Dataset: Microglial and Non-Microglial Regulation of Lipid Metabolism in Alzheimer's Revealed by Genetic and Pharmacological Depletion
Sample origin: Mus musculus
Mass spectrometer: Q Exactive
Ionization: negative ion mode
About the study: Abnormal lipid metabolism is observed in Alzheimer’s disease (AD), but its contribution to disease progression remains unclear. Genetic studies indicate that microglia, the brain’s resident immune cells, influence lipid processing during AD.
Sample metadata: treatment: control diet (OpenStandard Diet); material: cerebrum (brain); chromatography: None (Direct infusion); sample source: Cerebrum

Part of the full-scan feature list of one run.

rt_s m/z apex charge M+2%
3 619.413 9.4e4 - -
51 876.427 5.5e4 - -
54 793.434 6.0e4 - -
57 692.940 2.7e5 - -
57 775.932 1.8e5 - -
57 858.924 1.1e5 - -
57 809.934 7.4e4 - -
57 776.434 6.8e4 - -
57 750.933 5.3e4 - -
57 560.452 8.6e4 - -
57 693.443 7.1e4 - -
58 625.942 1.7e5 1 -
58 825.929 1.5e5 - -
58 634.946 6.6e4 - -
58 826.431 6.1e4 - -
59 559.950 3.3e5 - -
59 642.943 3.2e5 - -
59 659.944 2.1e5 1 -
59 742.936 1.9e5 1 -
59 576.951 1.5e5 - -
59 709.940 1.4e5 - -
59 908.921 1.2e5 1 -
59 808.927 1.2e5 - -
59 584.949 9.2e4 - -
59 617.944 9.2e4 - -
59 667.941 7.5e4 - -
59 991.912 6.3e4 - -
59 942.922 6.3e4 - -
59 891.920 6.2e4 - -
59 660.445 6.1e4 - -
60 643.445 1.0e5 - -
60 567.948 9.9e4 - -
60 892.926 8.2e4 - -
60 758.930 8.7e4 - -
60 975.918 7.9e4 - -
60 941.916 6.5e4 - -
61 708.933 7.5e4 - -
61 626.443 5.8e4 - -
61 717.938 5.8e4 - -
61 680.954 5.6e4 - -
61 558.953 5.5e4 - -
63 759.937 1.1e5 - -
64 875.925 1.2e5 - -
64 675.938 1.9e5 1 -
64 792.933 1.4e5 1 -
64 590.949 8.7e4 - -
64 580.961 8.5e4 - -
64 690.942 7.8e4 - -
64 574.954 6.6e4 - -
64 726.437 6.3e4 2 -
65 592.946 3.3e5 1 -
65 842.929 1.1e5 - -
65 624.951 8.7e4 - -
65 593.448 8.6e4 - -
65 790.936 7.1e4 1 -
65 650.940 6.0e4 - -
65 920.922 5.8e4 - -
65 654.945 5.8e4 - -
65 754.938 5.6e4 - -
65 618.963 5.5e4 - -
65 856.927 5.3e4 - -
65 575.945 1.2e5 - -
68 609.947 2.9e5 - -
68 725.935 2.1e5 - -
71 958.917 9.4e4 - -
71 610.449 7.8e4 - -
71 676.440 6.1e4 1 -
72 700.937 5.4e4 - -
72 925.922 1.0e5 - -
72 743.438 6.8e4 - -
91 565.436 3.4e5 1 34
91 597.426 7.8e4 - -
91 581.431 6.4e4 - -
109 773.553 3.7e5 1 37
109 729.527 3.5e5 1 -
109 685.501 2.7e5 - -
109 643.324 1.2e5 - -
109 641.474 1.1e5 - -
109 601.407 1.1e6 1 24
109 645.433 1.0e6 1 28
109 573.375 1.0e6 1 29
109 617.401 9.9e5 1 31
109 689.459 9.1e5 1 29
109 557.380 8.9e5 - -
109 611.093 8.3e5 1 25
109 733.485 7.7e5 1 30
109 661.428 7.3e5 1 30
109 777.511 5.8e5 - -
109 705.454 5.5e5 1 31
109 821.537 4.9e5 1 31
109 749.479 4.0e5 1 -
109 708.435 3.6e5 - -
109 605.227 3.4e5 1 64
109 865.563 3.3e5 1 32
109 817.579 3.2e5 1 -
109 627.281 2.9e5 - -
109 793.506 2.6e5 1 -
109 629.278 2.5e5 - -
109 639.320 2.5e5 1 69
109 861.605 2.4e5 1 -
